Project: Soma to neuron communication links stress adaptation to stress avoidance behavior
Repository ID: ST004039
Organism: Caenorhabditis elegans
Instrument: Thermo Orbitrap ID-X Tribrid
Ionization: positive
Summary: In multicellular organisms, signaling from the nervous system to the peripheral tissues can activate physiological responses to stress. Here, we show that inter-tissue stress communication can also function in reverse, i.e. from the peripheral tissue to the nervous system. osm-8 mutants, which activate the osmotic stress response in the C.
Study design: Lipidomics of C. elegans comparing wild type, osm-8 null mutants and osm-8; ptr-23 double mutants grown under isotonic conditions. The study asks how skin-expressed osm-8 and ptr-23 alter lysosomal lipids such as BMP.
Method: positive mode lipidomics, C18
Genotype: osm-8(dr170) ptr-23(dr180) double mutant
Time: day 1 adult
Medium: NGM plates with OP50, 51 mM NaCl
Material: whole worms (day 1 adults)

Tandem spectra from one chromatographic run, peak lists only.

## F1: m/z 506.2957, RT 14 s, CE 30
88.1118 : 100; 97.0648 : 44; 303.0240 : 37; 99.0434 : 37; 238.7919 : 33; 84.0063 : 29

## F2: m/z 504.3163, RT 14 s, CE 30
88.1121 : 100; 267.2052 : 35; 99.0599 : 33; 303.9360 : 31; 99.0687 : 31; 65.0753 : 30

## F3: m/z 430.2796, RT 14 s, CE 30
88.1120 : 100; 151.7796 : 32; 401.6624 : 32; 84.1600 : 28; 123.3853 : 27

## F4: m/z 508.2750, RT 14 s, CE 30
88.1122 : 100; 294.9150 : 75; 340.9570 : 70; 143.1316 : 68; 182.8053 : 66

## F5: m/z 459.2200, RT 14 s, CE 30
59.0602 : 100; 123.0411 : 61; 137.0574 : 59; 104.9926 : 57; 84.0018 : 56

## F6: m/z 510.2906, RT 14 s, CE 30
303.9861 : 100; 347.0188 : 88; 369.2017 : 88; 164.9961 : 81; 190.7954 : 81

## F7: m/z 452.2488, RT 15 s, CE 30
139.0562 : 100; 430.1308 : 85; 75.4562 : 80; 53.3560 : 73; 80.7720 : 72; 93.3391 : 72

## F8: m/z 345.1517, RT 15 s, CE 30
104.9920 : 100; 197.0805 : 96; 88.1121 : 88; 123.0421 : 87; 105.8506 : 82; 310.9642 : 79; 90.1069 : 76

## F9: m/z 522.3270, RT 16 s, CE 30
88.1120 : 100; 97.0652 : 64; 140.3119 : 55

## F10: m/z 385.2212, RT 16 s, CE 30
123.0414 : 100; 97.0644 : 65; 59.9183 : 46; 88.1115 : 44

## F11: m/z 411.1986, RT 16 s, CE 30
85.5685 : 100; 101.7376 : 95; 411.2043 : 92; 68.5763 : 86; 87.3129 : 85; 182.8615 : 81

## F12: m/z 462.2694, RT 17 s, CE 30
88.1119 : 100; 97.0646 : 98; 99.0438 : 74; 102.1277 : 52; 459.8344 : 43; 124.0775 : 42; 169.1598 : 41

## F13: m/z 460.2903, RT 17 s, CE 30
88.1118 : 100; 381.4003 : 62; 119.0861 : 61; 62.9503 : 53; 59.0601 : 52; 234.7458 : 51; 87.9222 : 47

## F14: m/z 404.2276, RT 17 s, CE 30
88.1119 : 100; 393.1633 : 26; 85.8821 : 25; 72.8995 : 24

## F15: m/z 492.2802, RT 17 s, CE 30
97.0650 : 100; 88.1120 : 96; 113.0602 : 79; 101.0588 : 74; 123.0798 : 71; 169.0885 : 66; 164.1286 : 64

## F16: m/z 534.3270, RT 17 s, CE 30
88.1123 : 100; 97.0640 : 96; 392.0348 : 91; 73.8107 : 87; 323.5449 : 84; 101.8272 : 78

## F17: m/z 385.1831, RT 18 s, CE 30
137.0573 : 100; 267.1537 : 98; 97.0646 : 86; 88.1120 : 81; 197.0775 : 75

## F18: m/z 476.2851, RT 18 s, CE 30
88.1117 : 100; 97.0644 : 69; 103.5868 : 55; 404.4710 : 52; 245.4110 : 52; 222.5534 : 50; 69.5840 : 49

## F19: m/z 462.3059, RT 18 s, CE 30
102.1276 : 100; 88.1120 : 98; 97.0648 : 86; 99.0445 : 56; 417.3705 : 53; 391.4717 : 52; 295.0343 : 47

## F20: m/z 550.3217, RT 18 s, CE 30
123.0806 : 100; 401.4876 : 91; 88.1119 : 77; 61.9698 : 75; 99.0440 : 72

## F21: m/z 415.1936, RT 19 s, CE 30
119.0857 : 100; 59.0603 : 65; 320.8915 : 46; 97.1141 : 43

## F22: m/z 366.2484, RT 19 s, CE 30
299.0092 : 100; 90.0171 : 100; 242.0757 : 95; 310.2081 : 94

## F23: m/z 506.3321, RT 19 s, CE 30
88.1122 : 100; 323.6795 : 47; 99.0436 : 45; 80.0181 : 32; 68.9102 : 32; 233.2547 : 32

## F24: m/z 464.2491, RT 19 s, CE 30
66.3700 : 100; 99.0436 : 97; 406.6478 : 92; 74.8143 : 88; 109.5338 : 86; 79.9881 : 83; 57.5703 : 81

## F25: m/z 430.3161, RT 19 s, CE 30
88.1124 : 100; 149.2491 : 42; 88.3865 : 39; 92.2819 : 37; 189.3269 : 37; 331.9923 : 36; 192.5057 : 35; 185.9637 : 34; 60.7660 : 34

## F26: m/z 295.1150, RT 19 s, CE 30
295.1165 : 100; 123.0803 : 20; 109.1016 : 17; 261.2404 : 15; 60.9234 : 15

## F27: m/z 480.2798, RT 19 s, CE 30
134.4772 : 100; 76.9703 : 94; 365.9250 : 90; 187.3044 : 89; 55.1562 : 86

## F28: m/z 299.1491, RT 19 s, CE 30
74.3062 : 100; 221.7765 : 99; 92.1852 : 89; 65.3474 : 86; 53.8602 : 84; 61.2609 : 82

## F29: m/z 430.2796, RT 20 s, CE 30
88.1120 : 100; 139.0760 : 34; 398.6586 : 32; 204.1443 : 32; 121.0578 : 29; 245.2764 : 27

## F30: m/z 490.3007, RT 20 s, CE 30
88.1122 : 100; 97.0648 : 47; 59.0604 : 43; 287.8789 : 40; 99.0431 : 39; 106.0557 : 30; 115.0759 : 29
